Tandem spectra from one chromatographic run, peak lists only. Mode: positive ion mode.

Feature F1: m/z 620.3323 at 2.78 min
abundant (>25%)	86.097 / 201.123 / 279.134
less abundant (5-25%)	229.119 / 229.155
low abundance (<5%)	209.092 / 392.217

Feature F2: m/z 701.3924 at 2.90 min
abundant (>25%)	86.097 / 199.181 / 227.176 / 247.111 / 356.219
less abundant (5-25%)	183.113 / 201.123 / 229.119 / 342.200 / 427.291 / 441.233 / 455.289 / 619.023
low abundance (<5%)	102.055 / 209.043 / 322.146 / 336.213 / 395.231

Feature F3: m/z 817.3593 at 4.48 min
abundant (>25%)	321.035 / 501.304 / 663.359 / 817.359
less abundant (5-25%)	176.992 / 195.003 / 246.997 / 339.045 / 501.100 / 725.311
low abundance (<5%)	300.846 / 502.043

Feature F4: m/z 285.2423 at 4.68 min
abundant (>25%)	285.242
less abundant (5-25%)	80.948 / 81.070 / 83.086 / 84.081 / 85.101 / 95.086 / 97.101 / 109.101 / 111.116 / 240.232

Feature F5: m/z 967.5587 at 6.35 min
abundant (>25%)	899.570
less abundant (5-25%)	645.347 / 657.344
low abundance (<5%)	151.092 / 357.437 / 365.937

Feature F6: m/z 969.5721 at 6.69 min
abundant (>25%)	645.347 / 901.587
less abundant (5-25%)	405.136 / 659.365 / 825.514 / 901.421
low abundance (<5%)	97.029 / 568.237 / 875.714 / 949.413

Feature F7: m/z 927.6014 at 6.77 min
abundant (>25%)	927.602
less abundant (5-25%)	85.029 / 86.028 / 113.071 / 117.946 / 193.219 / 211.920 / 216.020 / 405.137 / 534.065 / 645.345 / 657.347 / 659.358 / 673.376 / 685.374 / 900.148 / 919.010

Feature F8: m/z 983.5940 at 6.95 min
abundant (>25%)	915.602
less abundant (5-25%)	405.137 / 645.349 / 673.377 / 957.191
low abundance (<5%)	257.042 / 307.886 / 331.413 / 356.029 / 360.167 / 424.141 / 562.548 / 573.850 / 767.722

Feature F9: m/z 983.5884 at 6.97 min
abundant (>25%)	915.602
less abundant (5-25%)	85.029 / 645.344 / 673.373
low abundance (<5%)	256.760 / 405.136 / 703.425

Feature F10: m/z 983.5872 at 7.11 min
abundant (>25%)	915.600
less abundant (5-25%)	85.029 / 97.028 / 405.137 / 645.351 / 673.379 / 786.140
low abundance (<5%)	204.044 / 330.950 / 636.940 / 641.576 / 899.192

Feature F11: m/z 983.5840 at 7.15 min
abundant (>25%)	645.347 / 915.602
less abundant (5-25%)	85.029 / 91.908 / 243.914 / 405.135 / 673.383 / 903.089
low abundance (<5%)	243.138

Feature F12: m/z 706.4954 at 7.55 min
abundant (>25%)	439.204 / 495.266 / 551.329 / 607.391 / 663.454
less abundant (5-25%)	327.078 / 383.141 / 551.503

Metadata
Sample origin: Bacillus subtilis
MS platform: Q Exactive
Study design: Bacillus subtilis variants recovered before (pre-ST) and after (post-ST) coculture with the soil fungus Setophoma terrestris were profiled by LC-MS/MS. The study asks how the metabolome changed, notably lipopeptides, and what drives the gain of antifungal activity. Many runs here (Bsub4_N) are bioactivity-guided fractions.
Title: Bacillus-Fungus interaction IV
Tags: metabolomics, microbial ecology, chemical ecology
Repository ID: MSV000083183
